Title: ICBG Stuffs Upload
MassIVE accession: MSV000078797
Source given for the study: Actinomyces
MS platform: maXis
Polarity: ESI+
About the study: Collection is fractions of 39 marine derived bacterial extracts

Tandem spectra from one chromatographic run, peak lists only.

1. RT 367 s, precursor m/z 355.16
242.10/160
253.10/259
265.09/172
269.09/184
270.10/284
280.12/173
281.13/218
283.11/404
293.09/172
295.15/164
297.09/260
297.12/224
298.09/173
307.11/207
311.10/999
312.11/202
323.14/341
325.12/212
326.13/248
327.13/193
327.17/171
355.16/493

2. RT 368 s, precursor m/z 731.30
102.07/428
124.08/589
133.08/518
167.15/375
185.26/357
197.41/490
219.15/500
239.15/544
291.18/598
310.14/490
319.27/482
325.26/437
347.19/384
377.14/999
383.70/446
419.25/508
447.13/339
514.28/419
556.73/526
632.01/348
646.36/384
714.93/616

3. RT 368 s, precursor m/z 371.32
79.94/336
114.33/434
151.12/377
151.14/328
152.95/352
167.09/311
193.19/336
225.14/311
248.94/336
263.41/377
265.09/360
265.17/319
268.27/999
270.27/360
271.49/450
272.00/410
291.88/328
298.92/369
314.91/426
318.14/352
331.57/328
336.86/369

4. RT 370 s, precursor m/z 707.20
129.09/519
133.09/359
138.09/352
158.10/359
159.75/384
173.06/397
188.11/352
193.61/352
219.16/359
235.13/397
394.55/397
437.24/359
452.26/384
499.60/346
615.37/365
616.87/378
637.21/352
691.41/435
701.12/378
706.95/455
707.17/999
707.21/532

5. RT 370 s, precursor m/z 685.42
109.08/440
133.08/999
135.07/426
146.09/426
189.09/653
201.13/480
221.54/460
283.84/473
317.85/500
346.44/473
463.25/526
470.28/639
485.79/639
491.29/460
569.00/433
629.04/480
669.41/486
673.21/726
685.15/806
685.20/826
685.42/746
685.66/446

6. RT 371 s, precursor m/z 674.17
86.64/243
101.07/256
124.08/282
131.73/290
165.10/303
167.12/248
171.10/440
173.12/363
189.08/269
202.12/248
322.69/273
379.87/252
471.27/260
505.77/252
509.97/260
615.37/265
646.39/260
671.59/252
671.85/299
672.60/534
673.92/461
674.15/999

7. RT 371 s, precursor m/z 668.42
49.31/409
131.09/999
193.61/437
202.12/423
215.13/423
216.14/402
247.08/479
279.14/444
330.18/437
380.89/444
417.58/423
438.26/430
441.26/437
515.34/430
521.31/402
536.32/423
541.32/416
544.99/402
597.65/430
619.78/409
652.60/402
657.23/520

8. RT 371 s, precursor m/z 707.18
102.07/534
103.70/504
133.11/543
168.10/543
180.03/553
186.61/495
202.11/495
203.06/504
210.79/562
360.21/495
387.22/611
458.58/495
486.94/708
642.61/504
674.42/659
681.05/572
695.94/524
703.82/514
703.94/504
705.44/999
706.93/514
707.17/708

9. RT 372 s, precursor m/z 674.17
62.40/270
109.08/294
121.10/230
133.21/230
144.11/310
151.08/230
211.65/242
219.79/246
299.16/242
299.20/230
304.50/294
333.19/290
523.79/266
579.34/230
631.38/258
638.37/238
641.85/246
671.41/411
672.66/242
673.91/338
674.16/999
674.41/660

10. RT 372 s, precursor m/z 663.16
116.09/542
131.08/999
133.09/872
151.59/559
187.12/567
202.13/500
209.63/491
211.65/550
216.63/550
411.24/500
412.76/542
413.91/500
437.94/550
492.28/525
516.62/508
548.77/500
607.39/542
626.89/559
634.80/542
638.58/508
662.92/804
663.41/779

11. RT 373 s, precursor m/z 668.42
107.08/714
123.39/659
124.08/724
133.09/999
147.10/615
158.09/680
160.10/692
188.12/746
233.62/615
260.16/648
275.17/648
288.83/637
291.14/637
332.19/593
358.20/604
461.27/889
473.57/702
484.30/626
493.63/615
500.96/615
579.85/648
593.35/966

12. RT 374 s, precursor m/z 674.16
131.09/490
133.09/462
143.30/509
177.11/527
191.13/500
232.06/462
235.16/416
292.13/453
375.21/435
461.83/416
464.19/574
488.97/416
548.85/416
573.32/453
601.36/426
641.15/490
641.36/546
660.15/527
664.20/546
673.79/583
674.15/999
674.30/601

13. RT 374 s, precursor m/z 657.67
133.08/999
145.41/582
146.09/571
151.08/615
187.11/659
254.81/714
299.18/626
403.22/604
404.26/648
423.16/582
423.20/560
427.76/604
478.77/626
501.78/615
506.32/527
532.29/571
589.39/582
621.75/680
627.39/560
640.90/582
652.39/626
655.80/670

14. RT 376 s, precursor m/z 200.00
51.25/539
78.08/529
98.98/460
109.28/450
118.73/470
120.94/859
120.95/450
122.95/919
131.96/440
138.95/799
139.97/410
140.96/999
141.96/509
142.04/440
156.96/559
158.96/450
158.98/549
168.08/490
174.97/969
176.97/440
183.08/450
194.98/440

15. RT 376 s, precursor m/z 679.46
50.75/153
80.15/171
126.06/196
171.98/164
180.02/153
195.03/171
238.05/182
280.08/171
303.14/149
306.86/149
372.89/182
392.23/160
395.22/167
397.99/164
404.91/218
405.87/182
459.25/222
557.78/156
599.38/167
663.39/214
676.76/189
679.46/999

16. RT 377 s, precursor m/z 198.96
63.96/236
66.54/202
85.10/213
99.30/208
116.93/253
116.95/342
122.95/202
132.26/275
138.96/999
138.98/264
140.95/264
142.09/303
149.34/281
152.96/292
156.96/741
157.96/213
158.97/471
174.97/196
174.99/236
176.97/415
178.98/230
188.98/292

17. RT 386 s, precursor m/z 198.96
45.22/480
71.18/382
101.95/480
114.09/421
120.90/382
120.96/450
122.95/372
123.94/411
132.55/401
135.63/666
138.95/999
140.96/725
148.96/372
152.95/323
156.96/470
157.96/500
158.97/333
174.97/715
176.98/500
177.01/490
182.91/333
192.98/470

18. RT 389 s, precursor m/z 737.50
184.08/188
339.14/172
350.87/129
387.16/137
432.19/204
462.25/235
498.77/149
499.60/165
501.19/176
538.72/180
559.01/266
562.90/141
563.99/141
570.78/157
597.34/137
632.43/184
640.75/184
643.74/141
685.31/157
735.53/165
735.81/161
737.50/999

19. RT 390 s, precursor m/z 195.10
67.09/222
93.03/238
94.04/190
95.05/198
100.95/83
101.96/210
120.95/202
121.03/999
122.03/107
138.96/198
141.95/206
149.06/170
156.97/135
157.56/127
158.31/107
161.71/87
167.07/182
169.07/159
172.96/170
173.46/226
174.97/591
194.91/163

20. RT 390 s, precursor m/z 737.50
137.06/247
413.23/119
451.20/177
479.88/197
505.84/169
508.22/226
563.35/123
607.71/127
621.79/140
637.33/136
640.71/271
653.04/127
660.82/148
674.00/169
677.97/127
727.63/181
731.69/99
732.69/160
734.19/103
735.90/308
737.50/999
737.59/160

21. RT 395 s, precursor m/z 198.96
88.99/330
116.93/420
116.98/430
117.43/430
117.92/370
120.97/330
122.95/420
123.44/400
134.95/380
135.46/430
138.88/480
138.95/809
138.97/380
138.99/370
140.95/400
144.65/450
148.78/340
156.96/609
158.97/999
174.97/380
176.00/669
176.98/899

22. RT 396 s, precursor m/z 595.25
65.79/216
105.32/265
111.04/238
149.02/265
196.10/205
198.02/286
209.12/211
275.09/567
279.16/216
321.18/200
324.90/200
361.16/707
416.78/319
423.11/248
463.76/200
491.80/286
509.18/330
521.34/232
533.31/254
592.40/216
593.29/281
595.24/999

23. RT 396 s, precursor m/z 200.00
89.18/351
105.99/406
106.10/70
118.93/304
120.95/258
122.95/414
131.00/336
132.70/336
137.12/39
138.95/429
140.96/320
141.40/133
156.98/375
174.96/289
174.99/999
176.98/320
178.92/367

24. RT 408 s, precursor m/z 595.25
109.10/196
149.03/354
171.01/249
190.93/173
204.88/158
217.09/177
228.78/200
242.12/158
254.10/185
254.15/196
275.09/177
278.86/162
279.17/170
306.89/158
375.61/554
394.75/181
410.87/177
444.80/189
509.17/166
510.19/189
511.19/173
595.26/999

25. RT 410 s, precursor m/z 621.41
127.35/369
207.13/369
209.08/543
216.92/640
275.14/532
309.14/380
316.31/391
331.17/445
332.68/380
335.26/434
342.75/467
356.42/478
356.95/391
398.84/445
426.83/500
440.75/402
446.86/434
461.28/380
563.35/456
619.36/391
619.90/456
621.41/999

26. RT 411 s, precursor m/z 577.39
177.11/444
187.10/464
204.07/394
242.92/404
278.91/616
296.82/333
349.93/323
364.86/383
376.24/383
389.11/383
394.24/313
398.77/494
398.87/383
406.23/404
435.46/313
469.75/484
479.83/484
484.74/343
567.36/333
577.31/333
577.38/999
577.46/343

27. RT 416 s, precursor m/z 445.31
158.97/290
165.05/362
171.39/166
187.39/36
219.13/253
220.11/369
305.05/224
309.04/181
328.87/290
355.88/304
361.13/304
361.80/326
366.23/253
366.87/203
387.37/159
389.31/217
401.24/311
420.18/253
427.31/210
429.84/166
445.25/304
445.31/999

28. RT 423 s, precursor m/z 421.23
121.85/328
141.10/459
146.98/999
148.61/254
178.10/262
196.36/279
197.08/311
203.05/369
221.06/631
222.91/377
240.91/328
249.11/287
296.19/303
305.08/401
306.21/377
309.17/246
321.14/958
403.25/377
405.16/328
419.30/237
421.20/287
421.23/328

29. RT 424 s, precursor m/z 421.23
71.75/327
120.97/283
141.10/308
142.20/232
146.99/836
147.46/232
147.99/232
158.96/251
185.02/232
221.05/779
222.06/490
240.91/264
277.12/314
299.11/333
313.20/339
321.14/999
328.85/258
364.25/258
370.50/327
405.22/276
407.91/251
421.23/672

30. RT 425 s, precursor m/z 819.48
54.70/82
76.07/84
146.98/189
188.07/98
213.40/107
221.06/180
234.63/89
275.04/80
321.14/258
322.15/182
340.96/122
342.67/135
348.50/87
402.17/93
421.23/999
422.23/162
492.76/84
500.78/100
514.34/80
617.77/111
685.64/89
701.68/115
